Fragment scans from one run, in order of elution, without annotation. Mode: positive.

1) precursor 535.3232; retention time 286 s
87.1031 | 25%
147.0790 | 27%
180.1117 | 34%
184.0754 | 42%
185.0728 | 25%
207.1097 | 29%
208.0968 | 25%
211.0605 | 25%
223.1012 | 30%
237.0001 | 31%
242.1136 | 24%
245.1355 | 27%
259.1262 | 25%
279.1500 | 39%
294.1699 | 33%
331.2033 | 27%
333.1735 | 25%
335.1883 | 46%
419.2563 | 32%
479.2888 | 28%
511.2522 | 25%
517.2902 | 27%
518.3643 | 26%
519.2760 | 28%
519.3395 | 30%
525.3064 | 26%
533.2993 | 43%
535.3275 | 100%

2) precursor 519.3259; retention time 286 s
153.0556 | 23%
171.0995 | 23%
183.1768 | 21%
187.0840 | 26%
196.1055 | 19%
202.1077 | 21%
205.1141 | 24%
212.1266 | 21%
212.1672 | 20%
255.1599 | 22%
261.0918 | 21%
263.1650 | 21%
293.1392 | 21%
309.1209 | 23%
315.1337 | 23%
334.1903 | 25%
335.1786 | 23%
360.2534 | 21%
384.1635 | 24%
409.2645 | 20%
414.2309 | 25%
455.3332 | 28%
498.8108 | 20%
509.2099 | 21%
517.2446 | 23%
517.2761 | 37%
517.3130 | 51%
519.3215 | 100%

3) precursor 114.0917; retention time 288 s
96.0750 | 18%
114.0915 | 100%

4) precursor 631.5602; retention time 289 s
105.0658 | 8%
165.0075 | 8%
172.1095 | 10%
177.1119 | 9%
197.1916 | 11%
227.1203 | 9%
237.0825 | 9%
241.0361 | 12%
250.2275 | 9%
277.1733 | 8%
278.2604 | 9%
280.2627 | 38%
281.2700 | 29%
298.2731 | 26%
299.2753 | 14%
304.6689 | 10%
316.2835 | 100%
317.2856 | 15%
321.2825 | 9%
335.2124 | 14%
338.2658 | 10%
356.0620 | 9%
384.1629 | 10%
454.1223 | 9%
471.2779 | 9%
474.7732 | 9%
517.2805 | 13%
614.4122 | 9%

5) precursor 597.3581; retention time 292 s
99.0475 | 21%
99.0792 | 26%
101.0814 | 28%
111.0798 | 27%
127.1343 | 22%
167.1049 | 22%
181.0489 | 25%
188.0911 | 24%
189.1140 | 29%
199.1550 | 27%
228.1031 | 27%
235.0733 | 24%
236.1524 | 22%
241.1516 | 23%
284.1406 | 27%
339.1341 | 22%
339.2111 | 31%
361.1872 | 24%
375.1932 | 38%
407.2137 | 24%
449.2528 | 22%
481.1013 | 25%
481.2673 | 32%
484.8170 | 22%
505.2721 | 24%
562.3206 | 22%
595.3400 | 92%
597.3621 | 100%

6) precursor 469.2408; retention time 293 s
99.0449 | 6%
123.1160 | 7%
157.0862 | 8%
162.0139 | 6%
165.0930 | 7%
169.1218 | 6%
183.0881 | 6%
195.0398 | 6%
196.0870 | 7%
198.1392 | 6%
211.2033 | 7%
223.1320 | 6%
225.1117 | 11%
245.1390 | 11%
268.1291 | 7%
268.1519 | 6%
279.1679 | 6%
281.1412 | 16%
283.1469 | 6%
301.1010 | 7%
305.2127 | 7%
349.1759 | 6%
357.6932 | 7%
382.1772 | 7%
405.2236 | 8%
435.0333 | 6%
467.2700 | 6%
469.2431 | 100%

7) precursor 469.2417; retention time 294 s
91.0558 | 9%
96.0539 | 10%
115.0778 | 7%
124.0478 | 7%
129.0953 | 8%
175.1173 | 7%
195.1034 | 9%
209.1242 | 7%
212.0981 | 7%
217.1512 | 7%
227.1145 | 10%
239.1270 | 9%
247.1364 | 7%
251.1228 | 7%
253.1731 | 8%
259.1557 | 7%
267.1259 | 10%
276.2072 | 9%
282.1767 | 8%
295.1479 | 7%
298.0052 | 8%
301.1971 | 9%
322.1268 | 8%
439.1625 | 8%
451.2934 | 7%
467.2560 | 14%
467.2969 | 12%
469.2390 | 100%

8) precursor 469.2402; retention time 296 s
97.1016 | 27%
99.0769 | 31%
115.1074 | 30%
125.0586 | 22%
161.1068 | 25%
171.1366 | 29%
186.1019 | 26%
237.1288 | 33%
243.0347 | 24%
250.1332 | 26%
254.1143 | 29%
257.1838 | 22%
277.2200 | 22%
291.2022 | 27%
299.1329 | 24%
313.0548 | 23%
365.2333 | 40%
366.1778 | 25%
402.1445 | 25%
421.3010 | 32%
423.2325 | 24%
433.2301 | 24%
451.1569 | 25%
453.2659 | 26%
467.2164 | 23%
467.2563 | 34%
467.2684 | 27%
469.2361 | 100%

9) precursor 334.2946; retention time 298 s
91.0556 | 19%
159.8606 | 15%
170.1247 | 21%
182.0922 | 15%
195.1056 | 17%
197.0633 | 14%
204.1029 | 13%
206.1507 | 16%
212.2397 | 19%
225.0956 | 25%
231.0413 | 13%
235.1061 | 18%
238.2495 | 13%
252.2006 | 15%
270.2909 | 23%
276.0939 | 17%
287.1723 | 13%
290.2007 | 13%
298.2829 | 12%
316.2129 | 13%
316.2913 | 26%
319.2088 | 19%
319.2906 | 17%
323.0810 | 11%
332.1753 | 15%
332.6509 | 18%
332.7381 | 19%
334.2975 | 100%

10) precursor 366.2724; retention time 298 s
95.0841 | 9%
110.0720 | 58%
111.0795 | 11%
117.0965 | 11%
136.1279 | 10%
139.0572 | 11%
156.0757 | 53%
157.0804 | 11%
163.1100 | 9%
170.0702 | 11%
187.1439 | 9%
194.1111 | 16%
211.1097 | 9%
228.1084 | 11%
252.2354 | 10%
265.1426 | 13%
279.1011 | 13%
280.1971 | 10%
301.0995 | 10%
320.2714 | 16%
322.2796 | 10%
330.2001 | 9%
347.2603 | 11%
348.2492 | 28%
348.3151 | 10%
351.1493 | 12%
364.1534 | 9%
366.2768 | 100%

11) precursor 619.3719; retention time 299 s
92.0541 | 40%
123.0425 | 40%
165.1357 | 42%
173.0804 | 35%
204.9801 | 42%
206.1250 | 38%
225.1284 | 34%
229.1171 | 36%
247.1407 | 34%
287.1352 | 39%
291.1195 | 34%
293.2142 | 55%
329.1949 | 38%
336.1762 | 36%
337.1993 | 38%
353.2459 | 41%
387.2313 | 36%
397.2024 | 36%
411.2386 | 34%
428.2086 | 48%
429.2437 | 35%
432.2650 | 36%
502.2771 | 36%
543.2628 | 38%
559.9082 | 35%
601.3698 | 47%
617.3729 | 68%
619.3800 | 100%

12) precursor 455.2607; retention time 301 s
95.0879 | 17%
140.0851 | 28%
144.0705 | 18%
179.1079 | 18%
181.1177 | 19%
193.1215 | 16%
196.1443 | 21%
220.1509 | 18%
244.8010 | 19%
245.1345 | 17%
252.1419 | 23%
257.1229 | 17%
267.1499 | 19%
268.1339 | 16%
275.1876 | 21%
283.0795 | 26%
292.1848 | 19%
295.1916 | 19%
309.1870 | 21%
317.1729 | 21%
318.2342 | 23%
333.1809 | 19%
336.2889 | 17%
348.1251 | 20%
357.1826 | 19%
365.2025 | 18%
423.2795 | 17%
455.2603 | 100%

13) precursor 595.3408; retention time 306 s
112.1083 | 13%
127.0712 | 15%
165.0677 | 16%
209.0980 | 14%
223.1371 | 13%
240.1779 | 13%
251.1162 | 15%
259.1553 | 18%
261.1808 | 18%
262.2615 | 13%
266.0841 | 15%
274.1519 | 17%
279.1536 | 16%
283.1412 | 13%
287.1794 | 14%
291.1075 | 13%
297.1473 | 13%
311.2130 | 14%
313.1786 | 16%
351.2079 | 16%
399.2709 | 15%
421.1853 | 16%
446.2473 | 15%
566.2743 | 15%
567.3268 | 17%
593.3297 | 26%
593.3873 | 13%
595.3438 | 100%

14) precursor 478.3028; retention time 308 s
97.1008 | 29%
99.0414 | 21%
125.0955 | 21%
141.0961 | 19%
149.0566 | 27%
159.1139 | 18%
170.1120 | 19%
189.1109 | 60%
203.1569 | 29%
217.1452 | 35%
227.1259 | 59%
228.1251 | 31%
245.1370 | 34%
253.0746 | 18%
265.1430 | 19%
267.1118 | 21%
269.9836 | 21%
270.0982 | 20%
272.1772 | 19%
273.1697 | 31%
308.1069 | 24%
366.1366 | 18%
397.2220 | 23%
433.7368 | 22%
443.2587 | 100%
445.2763 | 24%
459.2750 | 19%
461.2828 | 27%

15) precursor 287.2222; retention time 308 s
81.0742 | 17%
85.1038 | 17%
97.1008 | 15%
104.0642 | 17%
106.0543 | 19%
117.0579 | 16%
135.1100 | 18%
149.1198 | 17%
163.9710 | 15%
173.1174 | 14%
175.0486 | 13%
175.1461 | 19%
211.1795 | 15%
217.1098 | 16%
218.0969 | 13%
227.1833 | 21%
229.1566 | 14%
238.2542 | 32%
239.2500 | 16%
249.0734 | 18%
250.2219 | 14%
250.2583 | 14%
251.2405 | 15%
268.2664 | 100%
269.2643 | 32%
277.1509 | 21%
285.3028 | 16%
287.2179 | 13%

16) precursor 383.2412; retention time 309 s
83.0387 | 15%
93.0889 | 17%
113.0719 | 12%
154.0949 | 14%
159.0762 | 22%
182.1381 | 12%
186.1186 | 13%
195.1059 | 13%
235.0058 | 12%
244.9919 | 13%
307.2685 | 18%
317.0923 | 12%
320.2028 | 18%
321.2228 | 12%
323.1853 | 14%
336.1950 | 12%
338.2649 | 14%
338.3050 | 31%
346.2448 | 12%
349.2715 | 14%
360.1860 | 13%
365.2150 | 12%
367.2628 | 16%
367.3769 | 15%
368.2534 | 18%
371.1724 | 14%
381.2601 | 60%
383.2421 | 100%

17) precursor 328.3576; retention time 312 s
102.0564 | 10%
106.0490 | 12%
123.1153 | 14%
148.0635 | 10%
155.1073 | 10%
157.1203 | 9%
161.1296 | 9%
183.1524 | 10%
196.1417 | 10%
205.1939 | 15%
236.2097 | 9%
245.0662 | 7%
249.1798 | 10%
251.1674 | 8%
261.0692 | 9%
263.1778 | 9%
264.2029 | 7%
270.1369 | 8%
270.2417 | 8%
272.0978 | 12%
291.1648 | 12%
292.1988 | 7%
293.2039 | 14%
303.1139 | 8%
311.1830 | 8%
312.2167 | 10%
326.3392 | 8%
328.3553 | 100%

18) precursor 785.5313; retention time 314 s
97.0577 | 18%
211.0928 | 17%
217.0836 | 16%
251.0986 | 15%
268.2661 | 100%
269.2649 | 30%
281.1004 | 17%
294.2285 | 17%
311.1643 | 15%
337.1964 | 17%
337.2460 | 16%
361.2112 | 16%
370.2735 | 17%
371.3282 | 41%
371.3799 | 18%
393.3040 | 16%
396.3400 | 15%
398.2612 | 17%
409.2856 | 20%
415.2457 | 19%
427.2391 | 18%
438.1779 | 20%
440.1895 | 18%
547.2678 | 18%
623.4214 | 17%
629.8323 | 17%
761.2561 | 16%
782.4329 | 22%

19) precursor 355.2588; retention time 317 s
101.0732 | 22%
102.0606 | 30%
109.0676 | 28%
111.0796 | 55%
114.0587 | 32%
128.0699 | 33%
129.0385 | 32%
129.0659 | 72%
130.0502 | 91%
130.0676 | 31%
131.0483 | 24%
135.1192 | 28%
147.0778 | 71%
147.0985 | 23%
155.1076 | 27%
165.0924 | 23%
192.1408 | 21%
218.1351 | 24%
229.0721 | 26%
229.1475 | 21%
255.1698 | 29%
309.2474 | 22%
334.2733 | 24%
335.2169 | 22%
336.1802 | 32%
338.2288 | 25%
353.1850 | 24%
355.2545 | 100%

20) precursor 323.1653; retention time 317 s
107.0430 | 21%
111.0544 | 21%
133.0649 | 45%
133.0990 | 17%
147.0840 | 17%
159.1088 | 15%
161.0571 | 14%
163.0797 | 19%
174.0635 | 15%
175.0802 | 33%
176.0832 | 40%
185.0929 | 19%
186.0995 | 14%
187.1115 | 15%
190.0898 | 36%
202.0937 | 22%
203.1029 | 26%
211.0608 | 16%
216.1044 | 15%
244.1073 | 15%
259.1617 | 15%
259.1842 | 17%
260.1731 | 17%
263.0845 | 23%
305.2192 | 19%
307.1322 | 15%
321.2084 | 29%
323.1606 | 100%

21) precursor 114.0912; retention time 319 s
96.0830 | 22%
97.0694 | 25%
114.0922 | 100%

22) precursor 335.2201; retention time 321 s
84.0450 | 76%
90.0113 | 100%
119.0873 | 85%
123.0378 | 82%
123.1173 | 71%
132.0872 | 68%
150.0667 | 53%
167.0371 | 74%
175.0690 | 100%
176.0717 | 85%
184.0966 | 68%
185.0393 | 82%
191.0596 | 74%
202.0053 | 71%
207.0376 | 47%
227.1824 | 56%
245.0377 | 62%
245.1687 | 59%
249.1102 | 100%
258.0912 | 68%
261.2264 | 74%
271.1783 | 56%
271.2636 | 68%
301.1161 | 65%
301.2025 | 82%
320.2336 | 97%
323.1519 | 56%
333.2098 | 68%

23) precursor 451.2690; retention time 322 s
83.0856 | 21%
93.0732 | 22%
95.0839 | 29%
109.0651 | 20%
117.0209 | 24%
121.1016 | 24%
122.0722 | 20%
134.0422 | 28%
159.0681 | 22%
163.0765 | 22%
179.1371 | 28%
184.1101 | 28%
190.0974 | 28%
203.1022 | 25%
211.1388 | 24%
223.1334 | 26%
229.1478 | 21%
239.1197 | 22%
263.1640 | 73%
321.2430 | 21%
328.1616 | 21%
331.2460 | 21%
337.1072 | 41%
346.2361 | 24%
354.6914 | 22%
383.6709 | 23%
424.3182 | 22%
451.2642 | 100%

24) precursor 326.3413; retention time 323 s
95.0862 | 22%
101.1111 | 20%
105.0393 | 16%
173.1354 | 13%
183.1659 | 14%
197.0073 | 21%
197.1163 | 21%
218.0436 | 11%
219.1330 | 17%
242.2499 | 19%
248.1686 | 17%
249.0384 | 23%
263.2328 | 11%
265.0842 | 14%
275.2077 | 13%
275.2308 | 17%
280.2690 | 13%
283.2742 | 11%
284.1228 | 27%
291.1887 | 13%
302.8332 | 11%
307.2357 | 18%
308.2978 | 20%
315.1548 | 13%
316.1597 | 20%
326.3441 | 100%

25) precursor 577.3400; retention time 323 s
109.1007 | 52%
126.0293 | 33%
150.0695 | 32%
167.1017 | 32%
193.1328 | 27%
227.1301 | 49%
228.1444 | 29%
235.1122 | 35%
257.2158 | 33%
262.1087 | 29%
265.1402 | 26%
267.1562 | 32%
283.1636 | 26%
299.2604 | 35%
308.1552 | 26%
311.3377 | 30%
333.1305 | 26%
337.1020 | 100%
371.0490 | 29%
401.2385 | 29%
415.2325 | 28%
417.2315 | 29%
418.6952 | 30%
556.3372 | 30%
557.3493 | 28%
563.3391 | 36%
575.2751 | 62%
575.3251 | 48%

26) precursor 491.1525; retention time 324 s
105.0341 | 8%
133.1015 | 7%
149.0579 | 11%
162.0008 | 8%
167.1306 | 8%
191.1156 | 7%
193.0947 | 7%
204.1091 | 9%
219.0658 | 7%
239.1024 | 8%
267.0456 | 11%
268.0927 | 7%
273.0982 | 9%
285.0607 | 8%
299.0932 | 8%
317.1742 | 7%
325.1937 | 7%
334.0981 | 100%
371.0847 | 10%
389.0615 | 7%
389.0924 | 13%
397.1176 | 7%
403.1927 | 7%
423.2789 | 7%
470.1521 | 8%
475.0399 | 8%
475.1072 | 17%
477.1213 | 9%

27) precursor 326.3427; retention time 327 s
109.0629 | 14%
131.0782 | 16%
135.1172 | 11%
165.1234 | 11%
171.1346 | 15%
183.0857 | 18%
185.1150 | 10%
195.1424 | 11%
203.1203 | 6%
209.0495 | 8%
217.2012 | 13%
221.1489 | 12%
235.1832 | 11%
235.2037 | 8%
243.2094 | 15%
255.1830 | 10%
275.1624 | 11%
279.2240 | 11%
290.1779 | 10%
291.1999 | 9%
292.1726 | 17%
307.1947 | 19%
307.2690 | 15%
326.3413 | 100%

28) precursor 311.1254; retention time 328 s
105.0334 | 22%
112.0749 | 31%
142.9401 | 44%
143.0021 | 21%
159.0838 | 22%
165.0975 | 24%
170.0626 | 24%
171.0822 | 22%
181.0861 | 18%
183.1851 | 18%
193.1193 | 20%
199.0759 | 24%
201.1691 | 32%
205.1515 | 28%
214.9993 | 26%
227.0652 | 39%
250.1620 | 26%
257.1843 | 23%
266.2532 | 21%
268.2130 | 19%
268.2625 | 30%
275.2037 | 22%
277.2272 | 26%
293.1908 | 24%
293.2147 | 25%
294.2830 | 25%
309.2049 | 53%
311.1279 | 100%

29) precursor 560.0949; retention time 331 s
129.0586 | 18%
133.1056 | 16%
143.1041 | 17%
163.1124 | 20%
173.0829 | 18%
179.1453 | 18%
189.0885 | 20%
194.0225 | 75%
206.0269 | 43%
207.0293 | 19%
209.1619 | 18%
221.0266 | 16%
241.0084 | 21%
273.1433 | 19%
293.1662 | 20%
315.1334 | 20%
324.1913 | 18%
331.1740 | 19%
373.1906 | 17%
377.0623 | 34%
418.2406 | 20%
425.2997 | 24%
443.3316 | 17%
493.0450 | 20%
521.2787 | 18%
521.3469 | 17%
541.7780 | 18%
560.0955 | 100%

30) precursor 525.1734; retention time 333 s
99.0393 | 12%
106.0440 | 12%
109.0467 | 10%
123.0802 | 10%
151.1131 | 10%
173.1356 | 10%
179.1083 | 12%
189.1628 | 11%
224.0214 | 14%
227.1631 | 12%
228.1657 | 11%
235.0605 | 10%
241.1572 | 13%
276.1537 | 10%
283.1605 | 10%
313.2032 | 10%
315.1658 | 10%
348.2188 | 10%
350.2619 | 10%
365.2528 | 10%
371.1883 | 12%
395.2024 | 10%
399.2429 | 12%
429.2522 | 11%
522.3008 | 10%
523.2870 | 15%
523.3235 | 24%
525.1732 | 100%

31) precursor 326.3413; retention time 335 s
98.0645 | 13%
99.0808 | 14%
111.1130 | 14%
117.0383 | 13%
123.0799 | 8%
135.1166 | 9%
151.0835 | 8%
151.1129 | 12%
165.1023 | 8%
175.1102 | 9%
199.1148 | 10%
201.0162 | 9%
209.9912 | 10%
214.0159 | 12%
248.1779 | 10%
251.1420 | 8%
261.2139 | 8%
279.0965 | 6%
281.9316 | 8%
282.2704 | 17%
283.2841 | 9%
283.3076 | 11%
286.1404 | 6%
305.0899 | 7%
308.2565 | 11%
311.2497 | 8%
326.3424 | 100%

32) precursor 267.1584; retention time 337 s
98.0745 | 14%
154.9959 | 18%
162.9702 | 14%
167.0710 | 7%
190.1007 | 20%
209.0864 | 17%
215.1773 | 13%
223.0864 | 9%
257.1682 | 12%
263.1103 | 14%
267.1544 | 100%

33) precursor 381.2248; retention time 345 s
97.0672 | 9%
99.0796 | 12%
174.9901 | 12%
181.1553 | 6%
193.1216 | 6%
223.1336 | 11%
234.9104 | 6%
237.1439 | 11%
261.0496 | 7%
265.1779 | 10%
274.0590 | 7%
277.1833 | 9%
289.1665 | 6%
290.1223 | 6%
292.2598 | 10%
297.1760 | 9%
308.1130 | 7%
319.1906 | 7%
341.7083 | 9%
345.2625 | 8%
347.2599 | 10%
354.7217 | 7%
364.2500 | 8%
365.3506 | 7%
374.1623 | 7%
379.2101 | 9%
379.2447 | 7%
381.2260 | 100%

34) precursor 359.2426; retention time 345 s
97.0966 | 19%
109.0611 | 19%
123.1329 | 27%
125.0719 | 20%
135.0795 | 24%
149.0975 | 24%
163.0742 | 20%
163.1072 | 31%
179.1079 | 27%
185.1169 | 24%
189.1124 | 43%
201.1657 | 23%
203.1421 | 22%
206.8487 | 20%
217.1399 | 100%
218.1443 | 32%
223.1038 | 20%
233.0827 | 25%
256.1531 | 24%
261.2202 | 34%
277.2231 | 23%
277.2562 | 20%
313.1990 | 24%
341.1283 | 27%
341.3549 | 24%
355.2358 | 21%
357.2621 | 46%
359.2439 | 53%

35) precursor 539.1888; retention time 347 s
117.0943 | 5%
137.1264 | 4%
151.1105 | 4%
158.1203 | 5%
183.0958 | 7%
202.1189 | 5%
229.1199 | 7%
235.1701 | 4%
245.1378 | 5%
248.1089 | 6%
265.1619 | 5%
267.1576 | 9%
307.2399 | 5%
313.2222 | 5%
321.0793 | 5%
334.2035 | 5%
351.2498 | 5%
365.4350 | 4%
441.7231 | 5%
460.3611 | 6%
468.1749 | 5%
494.8066 | 5%
523.3536 | 5%
527.0145 | 7%
537.2803 | 7%
537.3332 | 5%
537.3675 | 6%
539.1890 | 100%

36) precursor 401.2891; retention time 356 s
105.0494 | 11%
121.0973 | 9%
133.1032 | 9%
145.1050 | 7%
147.1198 | 7%
166.0529 | 8%
171.1182 | 13%
175.1113 | 8%
177.1278 | 7%
189.1613 | 9%
190.1387 | 10%
203.1818 | 9%
217.1561 | 10%
223.0057 | 8%
231.1378 | 9%
232.2321 | 10%
261.1526 | 8%
263.1000 | 11%
265.2655 | 7%
296.2326 | 10%
296.2926 | 47%
297.2927 | 18%
343.1417 | 8%
381.3032 | 7%
399.1903 | 8%
399.2858 | 8%
399.3561 | 15%
401.2871 | 100%

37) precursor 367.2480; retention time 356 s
162.0914 | 10%
165.0970 | 7%
191.1451 | 7%
201.0640 | 9%
205.0853 | 10%
216.9772 | 8%
223.1306 | 8%
227.0595 | 8%
255.1246 | 8%
261.0045 | 10%
298.2687 | 9%
305.1488 | 7%
305.1940 | 8%
305.2393 | 11%
310.0175 | 9%
322.3185 | 16%
323.2130 | 9%
324.3417 | 9%
327.1993 | 8%
334.1595 | 10%
341.1489 | 7%
348.2105 | 8%
349.1960 | 9%
351.1637 | 10%
365.0966 | 8%
365.1382 | 100%
365.2284 | 25%
367.2470 | 40%

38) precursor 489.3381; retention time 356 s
152.1133 | 19%
177.0907 | 17%
177.1490 | 12%
183.0957 | 16%
199.1147 | 13%
239.8071 | 13%
267.0980 | 13%
269.1719 | 16%
271.2244 | 13%
273.1004 | 13%
295.2463 | 12%
303.1934 | 12%
331.2209 | 14%
351.2159 | 14%
367.1918 | 15%
445.2539 | 18%
451.3015 | 12%
451.3289 | 14%
457.3363 | 19%
465.1932 | 12%
470.2927 | 14%
471.3254 | 12%
479.3142 | 12%
487.2658 | 15%
487.3411 | 14%
487.4009 | 15%
487.4404 | 13%
489.3369 | 100%

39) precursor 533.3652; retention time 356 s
125.0652 | 13%
166.1684 | 17%
172.1226 | 15%
187.0728 | 14%
207.1668 | 13%
227.2036 | 15%
258.1618 | 13%
261.1043 | 15%
267.1607 | 12%
278.1389 | 12%
301.1959 | 15%
333.2028 | 13%
338.0405 | 16%
343.2450 | 15%
343.2708 | 12%
347.2198 | 13%
383.0941 | 12%
385.1745 | 18%
433.7397 | 13%
473.1864 | 12%
474.3784 | 15%
504.2019 | 13%
517.3212 | 18%
530.2956 | 15%
530.3292 | 16%
531.3715 | 14%
531.6279 | 12%
533.3635 | 100%

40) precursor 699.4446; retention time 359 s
139.0783 | 7%
152.0423 | 7%
153.1272 | 7%
159.1187 | 7%
172.1046 | 8%
205.1199 | 8%
227.1620 | 9%
236.1639 | 8%
304.1378 | 7%
363.2335 | 8%
381.2105 | 7%
383.2507 | 7%
414.7175 | 7%
449.2979 | 7%
465.3100 | 8%
478.2605 | 10%
483.7287 | 8%
494.2857 | 10%
501.2201 | 9%
510.3206 | 7%
511.3383 | 10%
512.3363 | 8%
545.2700 | 10%
609.6590 | 11%
666.3246 | 7%
681.3458 | 9%
697.4161 | 14%
699.4423 | 100%

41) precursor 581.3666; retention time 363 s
91.0596 | 13%
103.0752 | 13%
107.0885 | 13%
163.0722 | 13%
185.1365 | 18%
198.1191 | 13%
243.1068 | 19%
252.1000 | 13%
263.1671 | 15%
272.2464 | 15%
293.2081 | 15%
294.2336 | 14%
295.1927 | 13%
329.2354 | 17%
347.1017 | 15%
347.1685 | 17%
365.1371 | 35%
366.2780 | 16%
388.1992 | 13%
393.2576 | 17%
409.1971 | 15%
430.2025 | 14%
434.2309 | 17%
469.1109 | 14%
519.7811 | 15%
547.1516 | 13%
579.3416 | 16%
581.3667 | 100%

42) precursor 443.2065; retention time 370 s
107.0904 | 17%
133.0899 | 12%
155.0332 | 12%
165.0898 | 12%
175.1540 | 12%
188.1235 | 15%
195.1196 | 14%
231.1112 | 14%
233.0985 | 12%
251.1647 | 15%
269.2250 | 12%
271.1301 | 13%
277.2139 | 14%
286.1814 | 13%
295.2300 | 12%
304.1625 | 11%
313.1963 | 12%
323.2549 | 12%
324.3175 | 21%
335.2097 | 17%
343.2238 | 12%
363.3104 | 27%
365.1455 | 15%
401.1634 | 26%
421.1219 | 15%
437.2022 | 24%
438.1901 | 12%
443.2024 | 100%

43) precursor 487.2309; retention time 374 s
81.0740 | 15%
115.0581 | 13%
133.0875 | 20%
141.0815 | 15%
143.0207 | 15%
143.1112 | 15%
177.1092 | 18%
184.0724 | 15%
204.0997 | 15%
207.1983 | 15%
239.1504 | 16%
257.2474 | 14%
291.1237 | 14%
299.2566 | 18%
301.2640 | 14%
305.1140 | 14%
306.9953 | 16%
310.2209 | 22%
344.6928 | 20%
353.2529 | 16%
363.1806 | 15%
391.1972 | 18%
407.3343 | 40%
441.2289 | 19%
471.3470 | 16%
481.2169 | 14%
485.2864 | 15%
487.2300 | 100%

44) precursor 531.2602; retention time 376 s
87.0399 | 14%
137.0961 | 12%
173.1327 | 15%
204.0970 | 13%
210.1385 | 16%
235.0602 | 13%
273.1796 | 17%
282.1858 | 18%
284.1361 | 17%
289.1430 | 12%
289.2107 | 13%
292.1919 | 16%
293.1356 | 12%
299.1535 | 13%
300.2015 | 13%
301.1995 | 13%
351.2834 | 14%
364.1721 | 15%
369.2633 | 15%
399.4293 | 12%
411.3011 | 15%
427.2959 | 19%
451.3752 | 12%
514.3210 | 13%
529.2268 | 14%
529.2845 | 18%
529.3212 | 20%
531.2563 | 100%

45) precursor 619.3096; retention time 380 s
97.0612 | 3%
113.0800 | 3%
121.0994 | 4%
127.1493 | 4%
133.0824 | 4%
183.1009 | 4%
190.1660 | 4%
195.0607 | 4%
212.1290 | 4%
226.0941 | 4%
237.0670 | 3%
265.0952 | 6%
274.1708 | 4%
309.1202 | 3%
365.2340 | 6%
405.7540 | 4%
429.2798 | 3%
441.1909 | 4%
441.2579 | 4%
463.3091 | 3%
499.3594 | 21%
515.3530 | 5%
516.3528 | 4%
537.7843 | 4%
544.7991 | 4%
616.3977 | 4%
617.3456 | 4%
619.3087 | 100%

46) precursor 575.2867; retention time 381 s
95.0839 | 7%
99.0450 | 7%
111.1149 | 7%
121.0621 | 7%
133.0835 | 6%
163.1096 | 8%
175.0901 | 7%
219.1031 | 9%
230.0852 | 6%
248.1336 | 7%
257.2121 | 7%
258.2464 | 8%
261.0977 | 9%
261.1523 | 8%
263.2032 | 6%
265.1031 | 7%
295.2126 | 6%
319.2401 | 7%
423.3342 | 7%
447.2338 | 8%
462.7606 | 7%
483.3465 | 7%
496.3531 | 9%
499.9579 | 10%
533.1714 | 8%
555.3970 | 7%
573.3964 | 11%
575.2808 | 100%

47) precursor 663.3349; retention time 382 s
95.0841 | 4%
101.0591 | 3%
127.1227 | 3%
133.0735 | 3%
149.0758 | 5%
151.1130 | 4%
194.9972 | 4%
228.9724 | 4%
319.2089 | 4%
323.1204 | 3%
323.1812 | 4%
337.0917 | 3%
337.2177 | 3%
361.1688 | 4%
371.1635 | 4%
391.2137 | 4%
395.3051 | 5%
400.2540 | 4%
423.3024 | 3%
493.2545 | 5%
500.2441 | 4%
504.3458 | 4%
543.3855 | 14%
544.3898 | 10%
627.3695 | 4%
642.4129 | 4%
661.3167 | 4%
663.3354 | 100%

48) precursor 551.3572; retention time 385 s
108.0736 | 8%
134.0910 | 9%
173.1172 | 7%
199.0308 | 8%
199.0926 | 7%
219.1273 | 8%
221.1069 | 7%
249.1078 | 8%
267.1564 | 7%
273.1701 | 10%
298.2109 | 7%
308.2499 | 10%
321.2047 | 8%
345.1078 | 9%
347.2012 | 10%
350.2433 | 7%
351.2876 | 7%
367.2575 | 11%
465.2492 | 17%
473.3418 | 17%
476.0682 | 7%
504.2253 | 9%
505.3484 | 10%
548.3577 | 11%
549.2941 | 8%
549.3441 | 9%
549.3874 | 20%
551.3547 | 100%

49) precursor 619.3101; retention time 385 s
101.0972 | 18%
177.0858 | 17%
177.1138 | 32%
179.1882 | 21%
185.1362 | 19%
187.0978 | 25%
191.1235 | 17%
195.0585 | 21%
203.1432 | 17%
205.1228 | 18%
257.2480 | 19%
291.2399 | 25%
303.1351 | 19%
303.2426 | 18%
305.1320 | 19%
309.1317 | 26%
313.2031 | 19%
366.2430 | 19%
371.0994 | 25%
372.0474 | 18%
423.3149 | 21%
449.2475 | 18%
461.2124 | 21%
463.2462 | 18%
510.4738 | 18%
616.3798 | 29%
617.4221 | 65%
619.3073 | 100%

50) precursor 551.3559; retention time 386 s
87.0805 | 7%
95.0897 | 6%
133.0846 | 7%
165.0891 | 6%
175.0399 | 5%
191.0925 | 6%
199.1397 | 6%
203.1474 | 8%
207.1318 | 6%
225.1133 | 6%
233.0671 | 5%
269.1225 | 6%
305.1483 | 5%
324.3305 | 5%
341.1852 | 5%
372.1958 | 6%
451.3651 | 6%
454.2192 | 9%
465.2417 | 10%
473.3460 | 8%
478.2807 | 6%
481.2687 | 7%
513.3557 | 5%
519.3652 | 6%
525.7796 | 8%
528.0012 | 7%
549.3537 | 11%
551.3538 | 100%

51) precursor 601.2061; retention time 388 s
111.0834 | 10%
144.0776 | 13%
157.1001 | 9%
159.1108 | 13%
167.0860 | 11%
207.9958 | 9%
227.1284 | 10%
231.0771 | 12%
233.0752 | 26%
250.1013 | 12%
259.9759 | 11%
261.1363 | 10%
271.2603 | 12%
281.1827 | 10%
311.2528 | 9%
315.2851 | 10%
318.1452 | 11%
328.1905 | 11%
381.0944 | 15%
489.2665 | 11%
515.3615 | 11%
518.3819 | 11%
525.3099 | 10%
597.4606 | 12%
599.2485 | 13%
599.3212 | 15%
599.4092 | 10%
601.2023 | 100%

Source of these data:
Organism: Homo sapiens
Acquired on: maXis
Study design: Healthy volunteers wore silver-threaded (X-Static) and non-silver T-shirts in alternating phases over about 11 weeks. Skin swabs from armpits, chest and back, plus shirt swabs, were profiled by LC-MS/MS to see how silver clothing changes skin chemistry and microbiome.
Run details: method: reverse phase C18, positive ESI, Maxis Impact II; material: skin swab, chest; time: Week 8; clinical group: healthy
Study: Lululemon clothes study
Accession: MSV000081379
